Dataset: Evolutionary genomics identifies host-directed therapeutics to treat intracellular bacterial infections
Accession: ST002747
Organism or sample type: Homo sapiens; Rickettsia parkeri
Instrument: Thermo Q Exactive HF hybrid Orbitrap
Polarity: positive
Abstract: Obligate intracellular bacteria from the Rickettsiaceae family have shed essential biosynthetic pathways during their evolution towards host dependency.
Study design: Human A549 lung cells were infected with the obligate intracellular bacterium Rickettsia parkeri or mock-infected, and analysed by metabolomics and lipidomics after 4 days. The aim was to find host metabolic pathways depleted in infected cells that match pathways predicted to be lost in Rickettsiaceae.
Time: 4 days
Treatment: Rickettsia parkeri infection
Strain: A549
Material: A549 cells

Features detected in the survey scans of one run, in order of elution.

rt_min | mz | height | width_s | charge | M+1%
7.45 | 656.5965 | 1.7e6 | 3 | 1 | 48
7.45 | 666.6387 | 1.7e6 | 6 | 1 | 46
7.45 | 772.6589 | 1.2e6 | 7 | 1 | 49
7.45 | 721.7185 | 1.1e6 | 4 | 1 | 47
7.45 | 735.7338 | 7.9e5 | 4 | 1 | 51
7.45 | 857.7169 | 7.8e5 | 7 | 1 | 67
7.45 | 634.6141 | 6.4e6 | 5 | 1 | 49
7.45 | 820.6649 | 2.3e6 | 4 | 1 | 46
7.45 | 686.6066 | 1.9e6 | 3 | 1 | 48
7.46 | 648.5932 | 3.8e6 | 5 | 1 | 40
7.46 | 631.5665 | 1.5e6 | 6 | 1 | 49
7.46 | 653.5488 | 1.4e6 | 4 | 1 | 52
7.46 | 693.5228 | 8.2e5 | 5 | 1 | 41
7.47 | 803.7026 | 4.8e6 | 4 | 1 | 58
7.47 | 616.6045 | 2.2e6 | 5 | 1 | 50
7.47 | 608.5987 | 1.4e6 | 5 | - | -
7.47 | 660.5914 | 1.2e6 | 3 | 1 | 42
7.47 | 863.6980 | 8.1e6 | 3 | 1 | 58
7.47 | 894.6947 | 6.2e6 | 5 | 1 | 60
7.47 | 814.6314 | 1.5e6 | 11 | - | -
7.47 | 922.7176 | 8.0e5 | 5 | - | -
7.48 | 827.7034 | 4.3e6 | 5 | - | -
7.49 | 798.6822 | 7.2e6 | 6 | 1 | 51
7.49 | 620.5977 | 3.4e6 | 7 | 1 | 37
7.49 | 866.6606 | 2.4e6 | 9 | 1 | 54
7.49 | 902.7300 | 2.4e6 | 7 | 1 | 53
7.49 | 868.6759 | 1.8e6 | 4 | 1 | 54
7.50 | 638.6085 | 4.8e6 | 5 | 1 | 48
7.50 | 830.7068 | 2.9e6 | 3 | 1 | 61
7.50 | 899.7667 | 8.9e5 | 2 | - | -
7.50 | 790.6667 | 8.5e5 | 4 | - | -
7.50 | 1573.2988 | 2.1e6 | 4 | 1 | 128
7.50 | 852.6463 | 9.0e5 | 4 | - | -
7.51 | 1245.5301 | 1.4e6 | 5 | 2 | 85
7.51 | 838.6343 | 1.2e6 | 4 | - | -
7.51 | 817.1035 | 1.2e6 | 6 | - | -
7.51 | 1000.7666 | 9.7e5 | 4 | - | -
7.51 | 1234.0397 | 9.6e5 | 3 | - | -
7.52 | 784.6224 | 8.2e6 | 10 | 1 | 49
7.52 | 808.6219 | 2.6e6 | 5 | 1 | 53
7.52 | 900.6671 | 2.3e6 | 8 | 1 | 70
7.52 | 1510.2518 | 8.0e5 | 4 | - | -
7.53 | 974.7500 | 5.2e6 | 6 | 1 | 58
7.53 | 816.5876 | 1.6e6 | 6 | - | -
7.53 | 1210.8258 | 9.4e5 | 13 | - | -
7.53 | 818.6636 | 8.9e6 | 6 | 1 | 52
7.53 | 873.7533 | 4.2e6 | 5 | 1 | 59
7.53 | 815.2814 | 3.2e6 | 5 | 1 | 55
7.53 | 816.0964 | 1.6e6 | 6 | - | -
7.53 | 809.1927 | 1.1e6 | 4 | - | -
7.53 | 809.2359 | 9.9e5 | 5 | - | -
7.54 | 817.0227 | 3.2e6 | 3 | 1 | 56
7.54 | 814.3601 | 3.2e6 | 4 | 1 | 48
7.54 | 853.6535 | 2.9e6 | 5 | 1 | 39
7.54 | 815.2551 | 2.2e6 | 5 | 3 | 134
7.54 | 1245.0238 | 8.9e5 | 3 | - | -
7.54 | 902.8081 | 7.7e5 | 5 | - | -
7.55 | 822.2450 | 1.0e6 | 7 | - | -
7.55 | 1484.2356 | 5.7e6 | 5 | 1 | 107
7.55 | 928.7483 | 3.4e6 | 5 | 1 | 57
7.55 | 816.1435 | 2.6e6 | 3 | 1 | 62
7.55 | 814.6710 | 2.1e6 | 8 | - | -
7.55 | 881.7203 | 8.9e5 | 8 | - | -
7.56 | 690.6034 | 1.0e7 | 8 | 1 | 57
7.56 | 840.6889 | 4.1e6 | 6 | - | -
7.56 | 833.2386 | 7.9e5 | 2 | - | -
7.57 | 301.7957 | 3.0e6 | 6 | - | -
7.57 | 1316.0975 | 1.9e6 | 3 | 1 | 63
7.57 | 629.5499 | 1.9e6 | 4 | 1 | 46
7.57 | 660.6309 | 1.3e6 | 6 | - | -
7.57 | 666.5621 | 8.6e5 | 4 | - | -
7.57 | 954.7657 | 7.8e5 | 3 | - | -
7.57 | 892.6766 | 5.4e6 | 5 | 1 | 48
7.57 | 647.5613 | 5.3e6 | 5 | 1 | 47
7.57 | 760.6203 | 4.6e6 | 10 | 1 | 59
7.57 | 363.2895 | 4.1e6 | 3 | 1 | 17
7.57 | 787.6402 | 1.2e6 | 8 | - | -
7.57 | 746.6058 | 9.6e5 | 5 | - | -
7.57 | 857.7137 | 9.1e5 | 6 | - | -
7.57 | 1311.1441 | 8.9e5 | 3 | 1 | 97
7.58 | 854.7014 | 7.4e6 | 20 | - | -
7.58 | 685.5180 | 4.2e6 | 3 | 1 | 53
7.58 | 1224.0703 | 2.2e6 | 3 | 1 | 82
7.58 | 289.2526 | 1.8e6 | 5 | - | -
7.58 | 748.6834 | 1.6e6 | 6 | 1 | 49
7.58 | 271.2421 | 9.6e5 | 5 | - | -
7.59 | 920.7110 | 1.0e7 | 5 | 1 | 60
7.59 | 646.6134 | 6.0e6 | 5 | 1 | 49
7.59 | 548.5042 | 4.2e6 | 6 | - | -
7.59 | 634.6143 | 3.8e6 | 4 | - | -
7.59 | 678.6026 | 2.6e6 | 3 | - | -
7.59 | 716.6188 | 2.5e6 | 6 | 1 | 41
7.59 | 918.6928 | 1.7e6 | 5 | 1 | 60
7.59 | 1250.0859 | 1.5e6 | 3 | 1 | 80
7.59 | 695.5586 | 1.1e6 | 4 | 1 | 57
7.59 | 874.7057 | 1.1e6 | 8 | - | -
7.59 | 720.6500 | 9.0e5 | 3 | - | -
7.60 | 557.5417 | 1.2e6 | 4 | - | -
7.60 | 538.5265 | 3.0e6 | 4 | - | -
7.60 | 314.2771 | 1.8e6 | 5 | - | -
7.61 | 855.7047 | 4.5e6 | 19 | 1 | 27
7.61 | 1132.0449 | 3.2e6 | 4 | 1 | 85
7.61 | 786.6362 | 2.2e6 | 11 | - | -
7.61 | 790.6683 | 2.0e6 | 6 | 1 | 54
7.61 | 686.6066 | 2.0e6 | 4 | 1 | 57
7.61 | 946.7250 | 1.2e6 | 15 | 1 | 62
7.61 | 742.6352 | 1.2e6 | 5 | 1 | 76
7.61 | 236.1678 | 8.4e5 | 11 | - | -
7.61 | 789.6186 | 8.3e5 | 13 | - | -
7.61 | 902.6666 | 8.1e5 | 5 | - | -
7.62 | 577.5173 | 1.0e7 | 4 | 1 | 41
7.62 | 648.6291 | 7.9e6 | 6 | 1 | 44
7.62 | 572.5617 | 2.7e6 | 3 | 1 | 47
7.62 | 1153.1052 | 2.5e6 | 4 | 1 | 79
7.62 | 836.6932 | 2.0e6 | 6 | - | -
7.62 | 852.6446 | 2.0e6 | 5 | - | -
7.62 | 1127.0892 | 1.6e6 | 3 | 1 | 68
7.62 | 766.6566 | 1.4e6 | 6 | 1 | 59
7.62 | 832.7042 | 1.2e6 | 5 | - | -
7.62 | 916.8010 | 8.4e5 | 4 | - | -
7.62 | 619.5055 | 8.4e5 | 4 | 1 | 35
7.63 | 313.2737 | 7.6e6 | 5 | - | -
7.63 | 537.5233 | 7.0e6 | 4 | - | -
7.63 | 1158.0606 | 6.1e6 | 4 | 1 | 85
7.63 | 556.5387 | 5.3e6 | 4 | - | -
7.63 | 1180.1239 | 1.4e6 | 4 | - | -
7.63 | 652.5881 | 1.4e6 | 4 | 1 | 47
7.63 | 1184.0764 | 3.9e6 | 5 | 1 | 96
7.64 | 666.6385 | 5.0e6 | 6 | 1 | 50
7.64 | 264.2687 | 1.4e6 | 5 | - | -
7.64 | 915.7979 | 1.3e6 | 5 | - | -
7.64 | 301.7949 | 1.2e6 | 3 | - | -
7.64 | 619.5667 | 8.8e5 | 4 | - | -
7.65 | 826.6328 | 1.6e6 | 6 | - | -
7.65 | 1179.1212 | 1.6e6 | 5 | - | -
7.65 | 929.8130 | 1.5e6 | 5 | 1 | 55
7.65 | 780.6272 | 1.3e6 | 5 | 1 | 57
7.65 | 846.7184 | 1.1e6 | 3 | 1 | 32
7.66 | 1200.0711 | 1.9e6 | 5 | 1 | 81
7.66 | 684.6506 | 1.1e6 | 4 | 1 | 39
7.66 | 845.7178 | 1.0e6 | 2 | - | -
7.66 | 1431.2171 | 7.9e5 | 4 | 1 | 100
7.67 | 674.6087 | 5.0e6 | 5 | 1 | 43
7.67 | 614.5724 | 4.9e6 | 5 | 1 | 43
7.67 | 619.5285 | 4.2e6 | 5 | 1 | 42
7.67 | 657.5820 | 1.8e6 | 5 | 1 | 55
7.67 | 636.5930 | 1.1e6 | 5 | - | -
7.67 | 827.6367 | 9.6e5 | 6 | - | -
7.67 | 579.5357 | 8.3e5 | 3 | 1 | 38
7.68 | 679.5644 | 1.2e6 | 4 | 1 | 47
7.68 | 607.5667 | 3.5e6 | 6 | 1 | 42
7.68 | 1226.0869 | 3.2e6 | 5 | 1 | 92
7.68 | 624.5933 | 2.7e6 | 6 | 1 | 52
7.68 | 629.5486 | 2.6e6 | 6 | 1 | 43
7.68 | 589.5558 | 1.2e6 | 6 | 1 | 49
7.68 | 1210.0926 | 8.8e5 | 4 | 1 | 97
7.69 | 367.3207 | 1.3e6 | 9 | - | -
7.69 | 1242.0818 | 9.3e5 | 4 | 1 | 97
7.70 | 339.2894 | 2.9e6 | 8 | 1 | 25
7.70 | 605.5511 | 1.9e6 | 5 | 1 | 54
7.71 | 668.6118 | 2.1e6 | 11 | 1 | 32
7.71 | 661.5174 | 2.0e6 | 6 | 1 | 43
7.71 | 1252.1004 | 1.7e6 | 4 | 1 | 92
7.71 | 724.6816 | 1.5e6 | 4 | 1 | 44
7.71 | 683.5591 | 4.8e6 | 5 | 1 | 49
7.71 | 1268.0968 | 2.8e6 | 4 | 1 | 86
7.71 | 1294.1081 | 1.5e6 | 3 | 1 | 85
7.72 | 671.5598 | 6.6e6 | 11 | 1 | 46
7.72 | 687.5334 | 9.9e5 | 15 | 1 | 49
7.73 | 647.4594 | 4.8e6 | 5 | 1 | 50
7.73 | 844.7332 | 1.3e6 | 7 | 1 | 27
7.73 | 860.6961 | 2.9e6 | 5 | 1 | 55
7.73 | 631.5670 | 1.3e6 | 9 | 1 | 48
7.73 | 652.6726 | 1.2e6 | 45 | - | -
7.73 | 850.6274 | 7.9e5 | 5 | 1 | 65
7.74 | 1293.1619 | 1.9e6 | 3 | 1 | 80
7.74 | 537.5362 | 1.7e6 | 50 | - | -
7.76 | 838.7139 | 8.2e6 | 5 | 1 | 55
7.76 | 664.6240 | 6.1e6 | 5 | 1 | 54
7.76 | 707.6839 | 2.6e6 | 6 | 1 | 26
7.76 | 646.6136 | 2.5e6 | 5 | 1 | 43
7.76 | 721.7179 | 2.2e6 | 6 | - | -
7.76 | 751.7580 | 1.7e6 | 5 | 1 | 14
7.76 | 692.6669 | 1.5e6 | 6 | - | -
7.76 | 686.5825 | 1.2e6 | 6 | - | -
7.76 | 639.6604 | 8.2e5 | 27 | - | -
7.76 | 765.7446 | 8.0e5 | 5 | 1 | 50
7.77 | 1318.2341 | 2.9e6 | 5 | 1 | 76
7.77 | 836.6876 | 2.7e6 | 7 | - | -
7.77 | 264.2685 | 2.6e6 | 6 | 1 | 20
7.77 | 580.6032 | 2.4e6 | 5 | 1 | 45
7.77 | 693.6889 | 2.0e6 | 6 | 1 | 55
7.77 | 1296.2519 | 1.1e6 | 4 | 1 | 76
7.78 | 749.7499 | 9.8e6 | 6 | 1 | 56
7.78 | 706.6825 | 5.7e6 | 6 | - | -
7.78 | 878.6633 | 3.1e6 | 5 | 1 | 56
7.78 | 722.7214 | 1.2e6 | 5 | - | -
7.78 | 1320.1745 | 9.9e5 | 6 | 1 | 53
7.79 | 802.6328 | 9.5e6 | 7 | 1 | 51
7.79 | 829.6857 | 1.2e6 | 2 | - | -
7.79 | 612.6081 | 1.0e6 | 5 | 1 | 57
7.79 | 855.6641 | 9.6e5 | 7 | - | -
7.80 | 794.6869 | 5.5e6 | 6 | 1 | 58
7.80 | 1482.3018 | 1.5e6 | 5 | 1 | 103
7.81 | 604.6032 | 1.0e7 | 5 | 1 | 45
7.81 | 858.6934 | 2.3e6 | 12 | 1 | 51
7.81 | 636.6291 | 1.9e6 | 5 | - | -
7.81 | 680.6666 | 1.4e6 | 5 | 1 | 50
7.81 | 638.6570 | 1.3e6 | 32 | - | -
7.81 | 1292.2179 | 1.0e6 | 5 | 1 | 113
7.81 | 913.8178 | 7.8e5 | 7 | 1 | 62
7.81 | 365.3051 | 7.6e5 | 5 | 1 | 24
7.82 | 804.6396 | 1.4e6 | 7 | - | -
7.82 | 652.6239 | 5.3e6 | 5 | 1 | 44
7.82 | 634.6136 | 2.7e6 | 9 | 1 | 46
7.82 | 709.7184 | 2.6e6 | 7 | 1 | 54
7.83 | 852.6483 | 9.3e6 | 5 | 1 | 57
7.83 | 644.5958 | 6.2e6 | 6 | 1 | 47
7.83 | 733.7550 | 3.6e6 | 5 | 1 | 55
7.83 | 723.7340 | 2.7e6 | 6 | 1 | 43
7.84 | 606.6190 | 7.1e6 | 6 | 1 | 48
7.84 | 719.7393 | 4.5e6 | 5 | 1 | 60
7.84 | 690.6877 | 1.1e6 | 6 | 1 | 47
7.84 | 1076.7900 | 1.0e6 | 7 | 1 | 71
7.84 | 854.7008 | 1.0e7 | 6 | 1 | 52
7.84 | 828.6858 | 9.2e6 | 7 | - | -
7.84 | 674.6452 | 6.3e6 | 6 | 1 | 52
7.84 | 880.7163 | 2.9e6 | 7 | 1 | 64
7.84 | 674.6078 | 2.1e6 | 8 | 1 | 40
7.84 | 693.7236 | 1.7e6 | 6 | 1 | 57
7.84 | 657.6378 | 8.3e5 | 7 | - | -
7.85 | 707.7377 | 1.3e6 | 5 | 1 | 44
7.87 | 851.7010 | 2.3e6 | 5 | 1 | 57
7.87 | 656.6346 | 1.5e6 | 6 | - | -
7.87 | 775.7660 | 8.4e5 | 6 | 1 | 77
7.87 | 884.7106 | 3.7e6 | 7 | 1 | 60
7.87 | 696.6271 | 2.1e6 | 6 | 1 | 58
7.87 | 761.7498 | 1.0e6 | 5 | 1 | 55
7.87 | 1102.8052 | 8.0e5 | 8 | 1 | 74
7.88 | 922.7267 | 2.3e6 | 8 | 1 | 60
7.89 | 708.5127 | 7.7e5 | 95 | 1 | 51
7.90 | 824.6154 | 1.2e6 | 5 | 1 | 53
7.90 | 824.6923 | 1.1e6 | 9 | - | -
7.91 | 804.6843 | 7.1e6 | 6 | 1 | 53
7.93 | 856.7156 | 7.6e6 | 7 | 1 | 55
7.94 | 842.7087 | 3.9e6 | 6 | 1 | 59
7.94 | 864.6904 | 2.7e6 | 5 | 1 | 54
7.96 | 859.7305 | 1.1e6 | 6 | 1 | 52
7.98 | 655.5643 | 3.0e6 | 5 | 1 | 45
7.98 | 882.7312 | 1.6e6 | 8 | 1 | 59
7.98 | 852.6822 | 1.3e6 | 7 | 1 | 52
7.99 | 650.6088 | 3.0e6 | 5 | 1 | 45
7.99 | 633.5824 | 1.8e6 | 6 | 1 | 49
8.00 | 651.6484 | 1.1e6 | 6 | - | -
8.02 | 718.6350 | 1.1e6 | 12 | 1 | 48
8.02 | 814.7145 | 9.1e5 | 5 | - | -
8.02 | 836.6953 | 8.4e5 | 6 | 1 | 51
8.02 | 713.5490 | 7.7e5 | 5 | 1 | 48
8.02 | 720.6506 | 7.6e5 | 5 | 1 | 43
8.03 | 692.6196 | 7.0e6 | 5 | 1 | 51
8.03 | 697.5751 | 5.1e6 | 5 | 1 | 47
8.04 | 800.6897 | 1.1e6 | 7 | 1 | 55
8.05 | 670.6116 | 4.0e6 | 6 | 1 | 46
8.05 | 922.7268 | 2.1e6 | 7 | 1 | 62
8.05 | 624.6363 | 1.5e6 | 14 | 1 | 46
8.07 | 630.6190 | 2.7e6 | 6 | 1 | 48
8.07 | 735.7347 | 1.9e6 | 5 | 1 | 48
8.07 | 787.6411 | 1.9e6 | 7 | - | -
8.07 | 808.6202 | 7.9e5 | 6 | 1 | 49
8.07 | 906.2603 | 7.6e5 | 5 | 1 | 88
8.07 | 749.7501 | 2.2e6 | 6 | 1 | 55
8.07 | 812.6540 | 1.5e6 | 8 | 1 | 54
8.07 | 706.6828 | 1.4e6 | 6 | 1 | 43
8.07 | 685.6307 | 8.6e5 | 6 | - | -
8.10 | 684.6272 | 1.8e6 | 5 | - | -
8.10 | 763.7657 | 8.3e5 | 5 | 1 | 51
8.10 | 662.6453 | 4.5e6 | 5 | 1 | 48
8.10 | 786.6379 | 3.5e6 | 7 | - | -
8.10 | 692.6561 | 1.1e6 | 5 | 1 | 49
8.11 | 644.6347 | 1.4e6 | 5 | 1 | 46
8.12 | 1028.7900 | 1.0e6 | 9 | 1 | 62
8.12 | 744.6509 | 9.0e5 | 6 | 1 | 60
8.13 | 826.7135 | 3.2e6 | 5 | 1 | 51
8.13 | 848.6978 | 2.8e6 | 7 | 1 | 42
8.13 | 894.6922 | 2.1e6 | 12 | 1 | 64
8.13 | 753.7447 | 1.9e6 | 5 | - | -
8.13 | 816.6480 | 1.1e6 | 12 | 1 | 50
8.13 | 646.6497 | 1.0e6 | 5 | 1 | 49
8.13 | 658.6115 | 4.5e6 | 5 | 1 | 43
8.13 | 737.7496 | 2.6e6 | 5 | 1 | 49
8.13 | 1354.2548 | 1.5e6 | 4 | 1 | 94
8.13 | 724.6933 | 1.3e6 | 5 | 1 | 46
8.13 | 1324.2443 | 1.1e6 | 4 | 1 | 90
8.13 | 676.6244 | 8.2e5 | 6 | - | -
8.14 | 618.6188 | 5.2e6 | 6 | 1 | 48
8.14 | 767.7603 | 2.6e6 | 5 | 1 | 57
8.14 | 723.7339 | 2.3e6 | 5 | 1 | 58
8.14 | 694.6835 | 1.9e6 | 5 | 1 | 44
8.14 | 711.6991 | 1.1e6 | 5 | 1 | 48
8.15 | 754.7481 | 1.1e6 | 5 | 1 | 35
8.16 | 846.6953 | 9.2e6 | 5 | 1 | 60
8.16 | 620.6343 | 3.1e6 | 5 | 1 | 45
8.16 | 921.7114 | 2.5e6 | 6 | - | -
8.16 | 788.6510 | 1.1e6 | 10 | 1 | 43
8.16 | 868.6752 | 7.9e5 | 5 | 1 | 50
8.17 | 707.7389 | 1.0e6 | 5 | 1 | 50
8.18 | 956.7796 | 1.1e6 | 5 | 1 | 56
8.19 | 920.7083 | 4.3e6 | 5 | - | -
8.19 | 924.7418 | 3.1e6 | 10 | 1 | 66
8.19 | 865.7143 | 2.9e6 | 5 | 1 | 57
8.25 | 856.7240 | 4.3e6 | 5 | 1 | 55
8.25 | 923.7295 | 8.7e5 | 6 | - | -
8.26 | 1188.1078 | 3.2e6 | 4 | 1 | 80
8.26 | 878.7059 | 3.0e6 | 6 | 1 | 59
8.26 | 583.5666 | 1.5e6 | 4 | 1 | 43
8.27 | 605.5486 | 6.2e6 | 5 | 1 | 42
8.27 | 854.6638 | 1.1e6 | 5 | 1 | 57
8.28 | 1214.1236 | 1.4e6 | 4 | 1 | 78
8.29 | 631.5642 | 2.2e6 | 7 | 1 | 43
8.29 | 673.5751 | 1.9e6 | 8 | 1 | 45
8.30 | 668.6192 | 1.4e6 | 8 | 1 | 46
8.32 | 459.3544 | 8.4e5 | 64 | - | -
8.34 | 699.5907 | 3.4e6 | 6 | 1 | 50
8.34 | 878.6598 | 8.1e5 | 6 | 1 | 58
8.35 | 856.6789 | 3.3e6 | 6 | 1 | 56
8.36 | 694.6350 | 4.6e6 | 7 | 1 | 43
8.37 | 657.5802 | 8.6e5 | 6 | 1 | 46
8.38 | 698.6427 | 6.0e6 | 5 | 1 | 48
8.38 | 852.6458 | 1.7e6 | 6 | 1 | 60
8.38 | 725.6057 | 1.3e6 | 6 | 1 | 54
8.38 | 662.6449 | 1.1e6 | 9 | 1 | 45
8.38 | 734.7141 | 1.0e6 | 5 | 1 | 40
8.39 | 763.7653 | 2.2e6 | 5 | 1 | 58
8.39 | 777.7813 | 2.3e6 | 6 | 1 | 61
8.40 | 720.6507 | 2.4e6 | 8 | 1 | 61
8.40 | 862.7110 | 2.3e6 | 6 | 1 | 57
8.40 | 695.7394 | 1.6e6 | 5 | 1 | 50
8.41 | 830.6639 | 9.4e6 | 6 | 1 | 52
8.41 | 658.6500 | 4.5e6 | 5 | 1 | 49
8.41 | 1348.2808 | 1.3e6 | 4 | 1 | 77
8.41 | 630.6176 | 8.4e5 | 6 | 1 | 49
8.42 | 608.6346 | 6.7e6 | 5 | 1 | 46
8.42 | 882.7320 | 3.7e6 | 7 | 1 | 60
8.42 | 709.7532 | 1.3e6 | 5 | 1 | 52
8.42 | 840.7293 | 4.1e6 | 5 | 1 | 58
8.42 | 880.6783 | 1.5e6 | 5 | 1 | 72
8.43 | 856.7170 | 4.5e6 | 6 | 1 | 53
8.43 | 614.6242 | 9.2e5 | 6 | 1 | 50
8.44 | 708.6983 | 4.9e6 | 6 | 1 | 45
8.44 | 660.6655 | 4.2e6 | 5 | 1 | 45
8.44 | 695.7033 | 2.1e6 | 6 | 1 | 60
8.44 | 680.6553 | 1.7e6 | 5 | 1 | 41
8.44 | 264.2686 | 1.7e6 | 6 | 1 | 23
8.44 | 1300.2832 | 1.6e6 | 5 | 1 | 86
8.44 | 688.6007 | 1.6e6 | 5 | 1 | 47
8.44 | 747.7707 | 1.1e6 | 6 | 1 | 59
8.44 | 912.7412 | 9.8e5 | 6 | 1 | 69
8.44 | 761.7862 | 9.5e5 | 6 | 1 | 61
8.44 | 860.7076 | 8.8e5 | 5 | 1 | 69
8.45 | 1322.2651 | 5.5e6 | 5 | 1 | 97
8.45 | 723.7332 | 2.3e6 | 6 | 1 | 62
8.46 | 694.6826 | 1.2e6 | 6 | - | -
8.47 | 735.7706 | 5.1e6 | 11 | 1 | 58
8.48 | 721.7548 | 6.1e6 | 11 | 1 | 53
8.48 | 886.7221 | 1.9e6 | 6 | - | -
8.48 | 858.7310 | 3.5e6 | 8 | 1 | 62
8.49 | 656.6319 | 2.3e6 | 11 | 1 | 44
8.49 | 692.7035 | 1.4e6 | 6 | 1 | 47
8.50 | 1030.8060 | 9.8e5 | 8 | - | -
8.50 | 887.7279 | 9.0e5 | 7 | 1 | 27
8.50 | 884.7462 | 2.3e6 | 8 | 1 | 57
8.53 | 699.5961 | 2.4e6 | 6 | 1 | 48
8.53 | 800.7169 | 1.8e6 | 6 | 1 | 56
8.53 | 786.7011 | 1.8e6 | 6 | 1 | 53
8.53 | 832.7160 | 1.2e6 | 6 | 1 | 55
8.53 | 721.5785 | 8.8e5 | 5 | 1 | 49
8.62 | 814.6688 | 1.0e6 | 7 | 1 | 53
8.67 | 652.6615 | 1.7e6 | 6 | 1 | 49
8.71 | 622.6503 | 2.5e6 | 5 | 1 | 46
8.71 | 709.7544 | 7.9e5 | 5 | 1 | 48
8.72 | 812.6554 | 2.1e6 | 5 | 1 | 58
8.74 | 874.7266 | 7.6e6 | 6 | 1 | 57
8.74 | 926.7579 | 3.3e6 | 7 | 1 | 61
8.74 | 686.6427 | 3.2e6 | 5 | 1 | 49
8.75 | 664.6608 | 7.5e6 | 5 | 1 | 49
8.75 | 646.6502 | 2.1e6 | 6 | 1 | 49
8.75 | 765.7812 | 1.4e6 | 6 | 1 | 54
8.75 | 722.7141 | 1.0e6 | 5 | 1 | 48
8.75 | 751.7652 | 1.3e6 | 5 | 1 | 55
8.75 | 1336.9293 | 1.2e6 | 6 | 1 | 78
8.75 | 694.6714 | 1.2e6 | 5 | 1 | 49
8.77 | 648.6656 | 1.3e6 | 6 | 1 | 52
8.78 | 922.7239 | 1.3e6 | 6 | 1 | 56
8.80 | 1362.9452 | 5.1e6 | 7 | 1 | 82
8.81 | 1367.8998 | 1.7e6 | 7 | 1 | 87
8.82 | 967.8216 | 1.0e6 | 6 | 1 | 70
8.88 | 696.6505 | 2.0e6 | 6 | 1 | 50
8.88 | 701.6060 | 1.5e6 | 7 | 1 | 49
8.89 | 1388.9607 | 4.6e6 | 7 | 1 | 80
8.89 | 1393.9150 | 1.4e6 | 7 | 1 | 87
